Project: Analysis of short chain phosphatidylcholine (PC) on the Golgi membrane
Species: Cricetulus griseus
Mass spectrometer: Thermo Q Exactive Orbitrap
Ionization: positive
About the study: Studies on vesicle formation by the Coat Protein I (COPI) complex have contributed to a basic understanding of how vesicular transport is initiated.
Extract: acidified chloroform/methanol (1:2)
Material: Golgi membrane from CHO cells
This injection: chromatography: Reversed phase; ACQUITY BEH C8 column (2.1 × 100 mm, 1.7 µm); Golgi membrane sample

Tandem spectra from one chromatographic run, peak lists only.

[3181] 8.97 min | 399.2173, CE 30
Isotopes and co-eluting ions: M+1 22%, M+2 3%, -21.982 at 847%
ions = [(57.071,39),(60.082,129),(85.029,1000),(109.026,47),(119.049,59),(144.102,34),(159.008,471),(239.237,32),(313.180,170),(314.183,38),(325.143,33),(338.341,62),(341.268,73),(399.217,46)]

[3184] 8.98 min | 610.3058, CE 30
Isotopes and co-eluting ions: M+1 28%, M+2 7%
ions = [(89.060,63),(119.049,58),(223.052,58),(279.114,80),(297.125,69),(509.185,492),(510.187,155),(565.247,1000),(566.251,423)]

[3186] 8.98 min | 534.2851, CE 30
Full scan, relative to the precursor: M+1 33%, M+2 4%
ions = [(69.034,33),(83.050,49),(105.070,1000),(106.073,65),(111.044,39),(119.049,172),(121.065,37),(165.031,30),(184.073,31),(249.112,101),(299.061,34),(331.129,40),(353.187,50),(395.101,39),(477.215,56)]

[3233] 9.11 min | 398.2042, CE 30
ions = [(55.055,31),(57.071,125),(109.026,97),(119.049,55),(159.008,1000),(215.070,33),(263.198,45),(271.132,34),(297.148,61),(313.180,391),(325.143,616),(326.146,156)]

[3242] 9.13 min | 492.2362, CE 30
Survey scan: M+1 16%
ions = [(105.070,1000),(106.073,419),(119.049,237),(120.052,51)]

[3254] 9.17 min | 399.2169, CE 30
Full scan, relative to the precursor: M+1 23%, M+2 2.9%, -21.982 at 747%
ions = [(55.055,47),(57.071,267),(60.082,63),(85.029,517),(109.026,80),(119.049,70),(159.008,1000),(160.012,37),(215.070,99),(257.080,40),(263.198,39),(271.132,55),(287.128,38),(297.148,86),(313.180,329),(314.183,50),(325.143,562),(326.146,353),(327.149,55),(338.340,61),(343.153,74),(399.216,147)]

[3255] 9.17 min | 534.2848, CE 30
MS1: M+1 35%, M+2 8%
ions = [(105.070,1000),(106.073,88),(111.044,35),(119.049,140),(121.065,37),(129.055,34),(249.112,133)]

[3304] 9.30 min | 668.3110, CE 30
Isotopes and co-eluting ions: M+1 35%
ions = [(72.067,466),(72.968,491),(83.049,562),(88.076,856),(104.062,563),(105.070,1000),(119.049,912),(145.142,501),(151.833,625),(187.911,518),(433.002,523),(638.325,679)]

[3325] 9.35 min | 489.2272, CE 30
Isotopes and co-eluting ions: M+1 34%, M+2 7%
ions = [(105.070,1000),(106.073,95),(119.049,103)]

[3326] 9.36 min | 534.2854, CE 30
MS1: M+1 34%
ions = [(69.034,35),(83.050,44),(105.070,1000),(106.073,96),(111.044,32),(119.049,152),(121.065,38),(249.112,119),(461.185,215),(462.189,47),(517.247,185),(518.250,61)]

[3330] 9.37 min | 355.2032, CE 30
ions = [(57.071,50),(69.071,94),(73.047,39),(83.086,48),(91.058,239),(106.086,34),(109.101,46),(119.049,78),(195.138,480),(231.078,32),(255.159,276),(271.145,159),(272.148,49),(285.009,87),(287.140,1000),(288.143,165),(294.315,39),(336.325,251),(337.329,78),(338.342,49)]

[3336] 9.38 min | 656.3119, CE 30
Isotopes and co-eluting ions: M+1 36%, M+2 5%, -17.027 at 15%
ions = [(57.071,43),(83.050,71),(119.049,99),(181.026,36),(195.138,43),(313.119,67),(337.022,33),(369.182,58),(377.055,32),(393.086,50),(509.148,334),(510.151,103),(543.190,92),(544.191,39),(565.211,1000),(566.214,330),(583.221,51),(621.273,196),(622.276,73)]

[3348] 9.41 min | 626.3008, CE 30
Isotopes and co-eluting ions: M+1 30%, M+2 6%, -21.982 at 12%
ions = [(57.071,40),(105.070,123),(393.086,104),(512.131,67),(525.179,267),(526.183,97),(581.242,1000),(582.245,369)]

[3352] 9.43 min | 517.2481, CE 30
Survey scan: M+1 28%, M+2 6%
ions = [(57.071,58),(83.050,95),(329.091,141),(405.122,82),(461.184,1000),(462.188,277),(517.247,282)]

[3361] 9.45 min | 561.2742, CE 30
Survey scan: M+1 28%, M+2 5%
ions = [(165.031,258),(339.039,153),(395.101,1000),(396.105,184),(451.164,770),(452.167,191),(461.184,148),(517.247,167)]

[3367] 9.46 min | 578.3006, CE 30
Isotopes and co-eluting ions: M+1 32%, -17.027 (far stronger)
ions = [(60.082,53),(95.086,31),(165.031,57),(184.073,189),(393.086,118),(395.101,472),(396.104,87),(449.149,76),(451.164,1000),(452.167,219)]

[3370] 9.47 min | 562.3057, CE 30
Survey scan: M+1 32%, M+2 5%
ions = [(165.031,291),(339.039,144),(395.101,1000),(396.104,208),(451.164,708),(452.167,183),(453.169,34),(461.184,129),(462.188,31),(517.246,155),(518.250,52)]

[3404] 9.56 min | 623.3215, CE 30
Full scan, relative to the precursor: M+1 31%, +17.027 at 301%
ions = [(57.071,38),(105.070,1000),(106.073,74),(111.044,37),(119.049,80),(195.138,51),(337.023,33),(393.085,36),(509.147,49),(510.151,48),(565.212,51),(566.214,60)]

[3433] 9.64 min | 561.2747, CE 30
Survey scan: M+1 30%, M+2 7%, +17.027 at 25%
ions = [(57.071,34),(95.086,41),(113.096,555),(119.049,34),(165.031,210),(231.078,34),(339.038,143),(369.182,42),(395.101,1000),(396.104,192),(451.164,673),(452.168,166),(461.184,37),(503.195,46),(517.248,80)]

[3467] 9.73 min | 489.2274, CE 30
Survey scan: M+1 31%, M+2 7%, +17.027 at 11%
ions = [(105.070,1000),(106.073,68),(119.049,144),(445.268,47)]

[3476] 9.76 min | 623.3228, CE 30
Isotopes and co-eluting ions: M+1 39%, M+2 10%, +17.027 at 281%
ions = [(57.071,35),(83.050,37),(105.070,1000),(106.073,59),(119.049,72),(173.132,32),(195.137,65),(337.023,41),(377.055,36),(393.085,30),(509.148,92),(510.151,58),(565.212,79),(566.213,94)]

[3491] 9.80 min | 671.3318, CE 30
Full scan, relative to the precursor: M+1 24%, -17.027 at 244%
ions = [(57.071,141),(83.050,88),(393.086,119),(509.148,276),(523.164,260),(525.142,374),(525.179,172),(541.175,118),(565.211,1000),(566.214,99),(567.190,204),(579.226,540),(580.230,202),(581.202,247),(597.237,253),(598.241,94),(599.215,246),(621.274,318),(623.253,252),(635.289,99),(653.299,185),(654.303,98)]

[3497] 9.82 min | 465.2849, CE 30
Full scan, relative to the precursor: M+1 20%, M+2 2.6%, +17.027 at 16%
ions = [(57.071,147),(107.086,31),(109.101,39),(123.117,41),(135.080,51),(137.096,55),(139.075,99),(149.132,52),(155.010,65),(163.075,90),(164.930,42),(181.086,172),(182.089,37),(195.138,70),(255.158,45),(294.315,1000),(295.318,75),(312.325,315),(392.291,102),(409.221,57),(448.317,84)]

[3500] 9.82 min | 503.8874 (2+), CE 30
ions = [(81.070,54),(84.081,35),(89.060,40),(102.092,43),(105.070,54),(109.101,46),(119.049,1000),(123.117,157),(184.170,30),(202.107,179),(283.262,73),(312.253,56),(312.753,32),(340.320,320),(341.324,73),(353.291,36),(449.147,193),(454.344,46),(485.283,85),(503.885,48),(585.373,100),(586.375,39)]

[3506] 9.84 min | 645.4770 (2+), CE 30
ions = [(102.092,365),(105.070,53),(109.101,108),(115.076,387),(123.117,394),(184.169,229),(202.107,265),(281.102,143),(283.263,161),(284.185,181),(334.727,53),(340.321,1000),(341.324,215),(349.164,374),(350.168,60),(485.285,58),(567.363,56),(585.374,52),(595.431,47),(645.476,106),(868.551,119),(869.550,47)]

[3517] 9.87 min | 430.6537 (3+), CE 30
ions = [(95.086,274),(98.984,214),(102.092,712),(105.070,259),(109.101,267),(123.117,967),(133.086,586),(174.148,215),(202.107,1000),(283.263,434),(284.186,242),(284.683,238),(297.278,350),(302.196,250),(312.252,752),(331.130,277),(340.321,946),(341.323,246),(355.190,556),(356.192,314),(453.842,271),(585.372,221)]

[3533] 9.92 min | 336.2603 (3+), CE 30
ions = [(81.070,503),(83.050,171),(83.086,316),(85.065,170),(95.086,327),(97.102,199),(109.101,503),(111.117,138),(119.086,130),(121.101,171),(123.117,1000),(124.120,132),(137.132,131),(143.094,178),(184.133,195),(202.107,785),(283.263,307),(302.195,208),(312.253,396),(312.755,219),(319.263,128),(340.320,553)]

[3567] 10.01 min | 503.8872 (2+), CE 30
ions = [(81.070,119),(84.081,118),(102.092,206),(119.049,211),(123.117,464),(184.169,245),(202.107,248),(283.262,243),(284.185,256),(312.253,62),(340.320,1000),(341.324,269),(353.292,189),(353.793,92),(366.336,52),(385.269,57),(453.842,178),(454.344,125),(485.285,171),(503.886,163),(585.373,283),(586.377,109)]

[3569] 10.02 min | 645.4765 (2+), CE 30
ions = [(102.092,918),(105.070,50),(113.096,49),(115.075,169),(123.117,441),(166.159,111),(184.169,155),(202.107,330),(283.262,120),(284.185,207),(286.989,244),(302.195,48),(334.727,48),(340.320,1000),(341.305,62),(341.324,218),(349.165,228),(385.268,49),(465.234,378),(466.237,79),(485.285,189),(868.546,109)]

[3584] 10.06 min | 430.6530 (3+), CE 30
ions = [(102.092,778),(105.070,188),(109.101,134),(123.117,1000),(133.086,442),(174.149,265),(184.133,170),(184.169,153),(193.138,329),(202.107,821),(283.263,358),(284.186,219),(284.683,146),(297.278,613),(302.195,167),(312.253,386),(331.130,148),(334.728,190),(340.320,842),(341.324,158),(540.424,186),(585.373,132)]

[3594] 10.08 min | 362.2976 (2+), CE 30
ions = [(57.071,661),(69.071,178),(81.070,333),(83.086,209),(85.065,393),(95.086,280),(104.071,195),(109.101,452),(123.117,700),(140.143,188),(184.133,357),(202.107,645),(277.228,270),(283.263,814),(302.195,238),(312.252,961),(312.754,344),(340.320,1000),(341.243,233),(341.323,196),(362.297,202),(583.467,265)]

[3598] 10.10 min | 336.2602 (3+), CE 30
ions = [(81.070,412),(83.086,146),(85.065,150),(95.086,230),(102.092,610),(109.101,278),(123.117,1000),(124.120,99),(143.094,421),(184.133,107),(193.138,261),(195.137,104),(202.107,374),(245.149,96),(283.262,345),(302.195,307),(312.252,291),(312.754,133),(340.320,645),(341.324,115),(345.237,123),(540.426,149)]

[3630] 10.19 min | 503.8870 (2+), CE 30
ions = [(81.070,114),(84.081,66),(102.092,1000),(103.095,57),(123.117,363),(128.107,47),(184.169,56),(202.107,253),(234.177,36),(283.263,151),(284.185,138),(340.320,771),(341.324,174),(353.292,70),(366.335,34),(385.269,58),(402.212,35),(503.886,82),(585.374,190),(586.377,72),(823.604,96),(824.606,55)]

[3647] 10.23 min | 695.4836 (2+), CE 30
ions = [(102.092,74),(123.117,492),(133.086,60),(166.159,99),(202.107,717),(203.111,91),(283.263,154),(284.185,283),(285.181,79),(325.723,64),(340.320,1000),(341.324,248),(366.336,37),(402.212,59),(453.843,70),(454.344,81),(485.285,260),(567.362,35),(595.932,62),(623.497,68),(768.466,122),(968.564,77)]

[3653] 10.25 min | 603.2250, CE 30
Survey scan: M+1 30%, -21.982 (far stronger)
ions = [(57.071,63),(81.070,58),(94.088,40),(95.086,54),(98.122,45),(102.091,55),(105.070,45),(107.086,41),(109.101,90),(113.096,71),(121.101,48),(123.117,67),(145.049,40),(157.054,42),(203.141,48),(217.157,43),(241.269,40),(296.770,41),(361.277,44),(369.179,53),(463.921,42),(603.224,1000)]

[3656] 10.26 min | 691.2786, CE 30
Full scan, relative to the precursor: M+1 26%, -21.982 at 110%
ions = [(184.073,41),(304.315,30),(471.130,144),(542.242,31),(568.219,30),(616.230,43),(643.256,219),(644.259,201),(645.269,44),(676.193,35),(676.253,1000),(677.256,323),(691.273,44)]

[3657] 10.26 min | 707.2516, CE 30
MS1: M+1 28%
ions = [(51.029,567),(55.919,716),(59.054,742),(66.971,793),(105.070,917),(113.060,726),(117.055,772),(152.023,802),(169.065,746),(267.221,772),(295.876,1000),(296.025,810),(322.805,842),(349.924,797),(445.911,779),(540.998,845),(678.664,867)]

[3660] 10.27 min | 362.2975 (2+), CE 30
ions = [(57.071,345),(81.070,152),(85.065,365),(102.092,99),(123.117,491),(140.143,164),(184.133,291),(202.107,666),(283.262,689),(284.266,143),(292.237,95),(302.196,272),(312.253,1000),(312.754,489),(313.255,108),(324.216,134),(340.320,872),(341.243,167),(341.324,196),(362.297,168),(583.467,261),(584.469,103)]

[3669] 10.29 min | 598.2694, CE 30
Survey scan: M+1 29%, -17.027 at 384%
ions = [(57.071,66),(337.023,148),(393.085,57),(413.054,33),(469.117,327),(470.120,83),(525.179,1000),(526.183,322),(581.242,203),(582.246,84)]

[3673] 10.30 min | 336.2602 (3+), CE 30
ions = [(71.086,123),(81.070,371),(83.050,250),(83.086,179),(85.065,124),(95.086,346),(97.102,161),(102.092,732),(109.101,329),(111.117,156),(121.101,125),(123.117,1000),(193.138,490),(202.107,381),(283.263,331),(302.195,204),(312.252,199),(319.299,121),(340.320,569),(341.324,149),(345.238,150),(540.427,145)]

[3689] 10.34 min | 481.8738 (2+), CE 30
ions = [(81.070,162),(84.081,111),(89.060,147),(102.092,95),(123.117,527),(133.086,117),(137.096,112),(140.143,218),(149.132,96),(195.138,483),(202.107,621),(203.111,91),(212.164,95),(237.148,122),(258.169,227),(283.262,221),(340.320,1000),(341.324,234),(353.232,131),(481.872,180),(541.347,224),(542.351,111)]

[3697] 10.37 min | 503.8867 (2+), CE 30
ions = [(81.070,123),(102.092,1000),(103.095,55),(119.049,103),(123.117,444),(124.112,129),(128.107,55),(136.052,919),(184.170,53),(202.107,242),(239.106,65),(283.263,142),(284.185,156),(340.320,718),(341.324,178),(353.291,54),(385.269,63),(449.148,80),(503.886,72),(585.373,206),(586.377,63),(823.602,85)]

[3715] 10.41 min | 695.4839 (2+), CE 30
ions = [(102.092,72),(123.117,433),(124.120,47),(166.159,104),(202.107,554),(203.111,56),(283.263,146),(284.185,306),(285.179,111),(340.320,1000),(341.324,232),(453.842,62),(485.285,200),(486.290,48),(494.882,128),(495.382,82),(567.364,75),(595.431,78),(595.933,65),(768.464,83),(823.604,93),(968.567,61)]

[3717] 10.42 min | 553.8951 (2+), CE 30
ions = [(81.070,187),(84.081,79),(102.092,84),(123.117,642),(124.120,67),(184.073,61),(184.133,76),(202.107,663),(203.111,77),(283.263,201),(284.185,208),(312.253,76),(340.321,1000),(341.325,204),(353.292,135),(353.794,79),(453.842,342),(454.344,210),(454.844,62),(485.285,284),(486.288,74),(685.387,113)]

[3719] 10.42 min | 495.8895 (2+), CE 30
ions = [(71.086,100),(81.070,195),(84.081,124),(85.102,115),(86.097,1000),(89.060,415),(104.107,204),(123.117,593),(133.086,361),(181.122,212),(184.073,296),(195.138,99),(202.107,427),(283.263,213),(284.185,134),(286.201,148),(340.320,975),(341.324,269),(405.086,120),(495.888,169),(569.379,356),(570.382,139)]

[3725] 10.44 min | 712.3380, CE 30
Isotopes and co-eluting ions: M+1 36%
ions = [(59.061,32),(60.082,67),(393.086,64),(509.148,248),(510.151,52),(565.211,1000),(566.215,240),(621.273,194),(622.276,84)]

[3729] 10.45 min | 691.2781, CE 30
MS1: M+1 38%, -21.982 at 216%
ions = [(57.071,38),(89.040,33),(96.872,36),(99.081,33),(105.070,41),(109.101,69),(125.096,38),(139.075,38),(184.073,39),(214.260,37),(227.812,40),(251.298,39),(294.886,33),(312.679,37),(433.152,34),(471.130,235),(636.217,45),(643.255,374),(644.259,398),(645.263,140),(676.253,1000),(677.257,536)]

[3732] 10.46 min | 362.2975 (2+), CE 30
ions = [(57.071,116),(62.061,224),(81.070,140),(85.065,81),(102.092,1000),(109.101,48),(123.117,550),(124.120,62),(140.143,56),(202.107,102),(283.263,417),(284.266,73),(302.196,356),(303.199,55),(312.253,165),(312.754,67),(340.320,645),(341.324,165),(362.297,145),(441.331,77),(540.425,159),(541.428,52)]

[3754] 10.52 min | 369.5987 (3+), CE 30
ions = [(81.070,170),(91.058,242),(119.049,263),(123.117,617),(143.094,416),(195.138,187),(202.107,730),(243.146,110),(255.159,186),(257.117,263),(283.263,223),(285.009,183),(312.253,358),(312.754,132),(313.179,552),(314.182,139),(315.135,144),(315.158,114),(340.321,364),(355.069,131),(371.221,1000),(540.424,112)]

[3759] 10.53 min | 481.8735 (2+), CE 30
ions = [(69.071,86),(72.081,100),(81.070,171),(84.081,123),(89.060,145),(95.086,96),(102.092,113),(109.101,99),(123.117,658),(137.096,89),(140.143,359),(195.138,161),(202.107,397),(237.148,103),(258.170,112),(283.263,235),(340.320,1000),(341.243,297),(341.324,248),(481.872,209),(541.348,384),(542.349,126)]

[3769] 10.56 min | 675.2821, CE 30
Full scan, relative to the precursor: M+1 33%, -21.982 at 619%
ions = [(75.031,56),(83.086,6),(123.117,6),(147.117,5),(184.073,130),(369.183,8),(377.090,6),(673.265,8),(675.281,1000)]

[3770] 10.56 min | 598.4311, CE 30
ions = [(57.071,79),(83.050,43),(102.092,32),(123.117,130),(239.047,36),(283.262,70),(337.023,65),(340.320,306),(341.324,58),(369.181,44),(393.085,88),(469.117,188),(470.120,51),(525.179,1000),(526.183,350),(543.261,35),(581.242,280),(582.245,102)]

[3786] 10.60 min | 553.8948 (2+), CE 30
ions = [(81.070,154),(84.081,107),(102.092,92),(123.117,609),(124.120,65),(166.159,50),(202.107,509),(203.111,52),(245.149,53),(283.262,213),(284.185,364),(284.266,50),(285.180,76),(340.320,1000),(341.324,241),(353.292,234),(353.793,143),(453.841,325),(454.343,242),(485.285,329),(486.288,97),(685.389,98)]

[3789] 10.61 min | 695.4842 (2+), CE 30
ions = [(102.092,121),(110.097,42),(123.117,516),(133.086,70),(151.015,59),(166.159,96),(202.107,592),(245.150,43),(283.262,158),(284.185,257),(285.180,112),(340.320,1000),(341.323,271),(453.840,99),(485.286,245),(494.879,102),(495.381,78),(567.362,117),(595.222,67),(595.428,78),(768.460,119),(823.598,107)]

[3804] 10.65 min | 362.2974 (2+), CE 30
ions = [(57.071,47),(62.061,221),(81.070,107),(84.081,56),(95.086,40),(102.092,1000),(103.095,55),(123.117,527),(124.120,59),(128.107,46),(234.177,50),(283.263,311),(284.266,61),(302.195,339),(303.199,51),(340.320,604),(341.323,160),(362.297,166),(424.305,40),(441.331,76),(540.425,175),(541.428,64)]

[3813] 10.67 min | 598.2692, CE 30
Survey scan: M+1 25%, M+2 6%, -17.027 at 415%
ions = [(57.071,69),(83.050,34),(102.092,42),(123.117,125),(239.046,53),(283.263,55),(337.023,52),(340.320,315),(341.324,93),(393.086,100),(469.117,190),(470.121,51),(525.179,1000),(526.183,301),(581.242,299),(582.245,133)]

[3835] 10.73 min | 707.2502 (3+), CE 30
ions = [(168.174,55),(184.073,55),(263.398,51),(340.321,667),(341.325,162),(398.866,50),(451.353,80),(455.079,58),(471.134,63),(599.180,51),(645.235,100),(660.236,640),(661.241,353),(692.228,1000),(693.232,572),(705.255,53),(707.257,455),(1168.689,55),(1337.620,66),(1338.425,59),(1811.310,66),(1815.601,66)]

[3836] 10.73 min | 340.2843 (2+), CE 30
ions = [(57.071,291),(58.066,660),(69.071,282),(71.086,173),(81.070,255),(83.086,254),(95.086,313),(97.101,211),(102.092,176),(109.101,293),(111.117,162),(119.049,651),(121.101,145),(123.117,794),(137.132,148),(140.143,257),(253.252,138),(258.170,1000),(259.172,140),(283.263,730),(340.285,345),(397.305,195)]

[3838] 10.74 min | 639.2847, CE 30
ions = [(57.071,93),(83.050,244),(165.031,66),(181.026,252),(241.062,65),(271.145,70),(283.109,80),(297.125,78),(313.119,317),(331.130,92),(353.152,111),(353.187,139),(369.182,1000),(370.185,201),(527.194,152),(555.263,86),(583.219,230),(583.258,173),(584.222,112),(611.325,490),(612.327,176),(639.281,77)]

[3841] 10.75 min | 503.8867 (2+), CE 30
ions = [(81.070,107),(84.081,78),(92.570,36),(95.050,129),(102.092,750),(105.070,85),(107.086,33),(109.101,109),(119.049,207),(121.101,33),(123.117,368),(124.112,84),(128.107,33),(136.052,1000),(202.107,163),(239.105,109),(283.263,76),(284.185,104),(340.320,535),(341.324,93),(585.374,121),(823.604,36)]

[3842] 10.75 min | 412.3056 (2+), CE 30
ions = [(69.071,119),(81.070,146),(84.081,73),(95.086,101),(102.092,83),(115.076,116),(123.117,560),(124.120,94),(140.143,125),(184.133,335),(202.107,809),(271.145,159),(283.262,447),(284.265,104),(312.253,1000),(312.755,471),(313.256,119),(324.216,132),(325.260,73),(340.320,556),(341.243,138),(341.324,148)]

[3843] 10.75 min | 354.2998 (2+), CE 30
ions = [(57.071,427),(69.071,173),(81.070,342),(83.086,192),(86.097,1000),(91.058,236),(95.086,262),(97.102,184),(98.097,145),(109.101,244),(119.049,270),(123.117,780),(195.138,225),(283.263,559),(286.201,753),(299.163,152),(311.236,201),(340.320,792),(341.323,138),(354.301,250),(425.337,129),(540.425,203)]

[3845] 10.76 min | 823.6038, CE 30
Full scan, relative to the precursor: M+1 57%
ions = [(84.081,31),(102.092,36),(123.117,172),(166.159,33),(202.107,195),(283.263,76),(284.185,122),(340.320,1000),(341.324,227),(366.335,81),(402.211,33),(623.497,94),(823.600,34)]
